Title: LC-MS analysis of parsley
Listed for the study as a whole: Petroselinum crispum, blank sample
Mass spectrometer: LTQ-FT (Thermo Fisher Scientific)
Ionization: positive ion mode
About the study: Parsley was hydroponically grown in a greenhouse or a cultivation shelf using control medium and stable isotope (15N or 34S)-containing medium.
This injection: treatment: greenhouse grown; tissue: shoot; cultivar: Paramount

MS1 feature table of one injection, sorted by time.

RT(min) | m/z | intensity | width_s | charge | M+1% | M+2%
25.27 | 307.1857 | 5.9e4 | 17 | - | - | -
25.27 | 173.1281 | 3.9e4 | 21 | - | - | -
25.27 | 384.2222 | 3.8e4 | 25 | - | - | -
25.27 | 522.2180 | 2.7e4 | 43 | - | - | -
25.27 | 522.3774 | 2.0e4 | 17 | - | - | -
25.35 | 132.1017 | 6.3e4 | 21 | - | - | -
25.35 | 508.2369 | 3.8e4 | 21 | - | - | -
25.35 | 818.2880 | 3.2e4 | 17 | - | - | -
25.35 | 335.1802 | 2.0e4 | 29 | - | - | -
25.35 | 398.2014 | 2.0e4 | 23 | - | - | -
25.41 | 704.2220 | 4.2e4 | 30 | 1 | 39 | -
25.41 | 496.2743 | 3.4e4 | 28 | - | - | -
25.41 | 370.1693 | 2.3e4 | 32 | - | - | -
25.48 | 664.2303 | 2.6e4 | 58 | - | - | -
25.48 | 335.1304 | 2.4e4 | 83 | - | - | -
25.55 | 300.1642 | 1.6e4 | 34 | - | - | -
25.60 | 481.1049 | 9.2e4 | 61 | 1 | 21 | 13
25.60 | 649.2166 | 9.2e4 | 12 | 1 | 31 | -
25.60 | 666.2439 | 8.8e4 | 16 | - | - | -
25.60 | 330.1752 | 7.4e4 | 80 | - | - | -
25.60 | 313.1485 | 1.9e4 | 46 | - | - | -
25.70 | 270.1544 | 1.1e5 | 22 | 1 | 11 | -
25.70 | 253.1280 | 2.0e4 | 25 | - | - | -
25.70 | 403.1358 | 1.6e4 | 33 | - | - | -
25.70 | 298.1853 | 1.1e4 | 19 | - | - | -
25.76 | 408.1493 | 2.8e4 | 50 | - | - | -
25.76 | 352.1075 | 1.2e4 | 29 | - | - | -
25.84 | 358.1700 | 2.1e5 | 16 | - | - | -
25.84 | 476.1988 | 1.4e4 | 59 | - | - | -
25.91 | 680.2230 | 1.1e5 | 11 | - | - | -
25.91 | 663.1969 | 5.6e4 | 16 | - | - | -
25.97 | 284.0983 | 2.5e4 | 16 | - | - | -
25.97 | 297.1542 | 1.9e4 | 30 | - | - | -
26.02 | 394.1702 | 9.8e4 | 46 | - | - | -
26.02 | 458.1858 | 2.4e4 | 24 | - | - | -
26.02 | 434.1576 | 1.8e4 | 65 | - | - | -
26.02 | 466.1116 | 1.8e4 | 70 | - | - | -
26.18 | 296.1699 | 2.5e4 | 49 | - | - | -
26.18 | 274.0063 | 2.0e4 | 24 | - | - | -
26.18 | 232.9800 | 1.8e4 | 20 | - | - | -
26.25 | 268.1387 | 6.6e4 | 77 | 1 | 14 | -
26.25 | 496.1655 | 2.1e4 | 23 | - | - | -
26.31 | 316.1415 | 5.8e4 | 14 | - | - | -
26.36 | 383.1442 | 7.0e4 | 14 | - | - | -
26.36 | 366.2119 | 4.0e4 | 28 | - | - | -
26.36 | 289.0680 | 1.1e4 | 23 | - | - | -
26.42 | 294.1542 | 2.7e4 | 11 | - | - | -
26.49 | 358.2065 | 1.9e5 | 21 | 1 | 18 | -
26.49 | 313.1489 | 8.5e4 | 21 | - | - | -
26.49 | 335.1308 | 6.9e4 | 21 | - | - | -
26.49 | 422.1106 | 6.6e4 | 17 | - | - | -
26.49 | 284.1337 | 2.3e4 | 24 | - | - | -
26.57 | 351.1046 | 2.1e5 | 21 | 1 | 14 | -
26.71 | 270.1541 | 4.7e4 | 19 | - | - | -
26.76 | 408.1494 | 6.4e4 | 15 | - | - | -
26.76 | 514.2486 | 2.4e4 | 22 | - | - | -
26.76 | 221.0924 | 1.3e4 | 18 | - | - | -
26.83 | 481.1051 | 1.4e5 | 18 | - | - | -
26.83 | 207.0862 | 1.4e4 | 100 | - | - | -
26.83 | 335.0733 | 1.2e4 | 47 | - | - | -
26.89 | 282.1542 | 1.3e5 | 31 | 1 | 10 | -
26.89 | 306.1002 | 3.2e4 | 22 | - | - | -
26.89 | 274.0065 | 2.0e4 | 22 | - | - | -
26.89 | 232.9798 | 1.9e4 | 19 | - | - | -
26.89 | 443.1737 | 1.8e4 | 14 | - | - | -
26.89 | 310.1853 | 1.7e4 | 22 | - | - | -
26.89 | 303.0824 | 1.3e4 | 26 | - | - | -
26.94 | 360.1491 | 1.0e5 | 19 | - | - | -
26.94 | 239.0944 | 1.2e4 | 167 | - | - | -
27.00 | 314.1439 | 1.7e5 | 57 | - | - | -
27.00 | 424.1807 | 2.5e4 | 19 | - | - | -
27.08 | 394.1702 | 1.6e5 | 20 | - | - | -
27.08 | 298.1492 | 6.7e4 | 37 | - | - | -
27.08 | 312.1647 | 4.4e4 | 19 | - | - | -
27.08 | 348.1280 | 2.4e4 | 20 | - | - | -
27.08 | 210.1334 | 1.8e4 | 23 | - | - | -
27.08 | 297.1178 | 1.6e4 | 42 | - | - | -
27.08 | 182.1016 | 1.1e4 | 19 | - | - | -
27.14 | 434.1583 | 2.8e4 | 30 | - | - | -
27.14 | 328.1596 | 2.6e4 | 47 | - | - | -
27.14 | 403.1365 | 2.0e4 | 42 | - | - | -
27.14 | 557.1829 | 2.0e4 | 24 | - | - | -
27.14 | 390.1978 | 1.6e4 | 31 | - | - | -
27.21 | 411.1260 | 3.8e4 | 27 | - | - | -
27.21 | 402.1966 | 3.1e4 | 18 | - | - | -
27.21 | 385.1696 | 3.0e4 | 28 | - | - | -
27.21 | 418.2278 | 2.0e4 | 24 | - | - | -
27.28 | 390.1165 | 1.0e4 | 24 | - | - | -
27.34 | 315.1475 | 2.3e4 | 57 | - | - | -
27.34 | 448.1490 | 1.8e4 | 24 | - | - | -
27.41 | 564.1314 | 2.4e4 | 24 | - | - | -
27.44 | 285.0827 | 4.5e4 | 12 | - | - | -
27.44 | 416.1755 | 2.4e4 | 55 | - | - | -
27.44 | 236.1127 | 1.7e4 | 41 | - | - | -
27.44 | 303.0817 | 1.1e4 | 17 | - | - | -
27.48 | 530.2441 | 1.5e4 | 13 | - | - | -
27.48 | 466.1123 | 1.1e4 | 28 | - | - | -
27.55 | 306.1321 | 1.0e4 | 20 | - | - | -
27.62 | 297.1534 | 1.1e4 | 28 | - | - | -
27.62 | 425.2041 | 1.1e4 | 69 | - | - | -
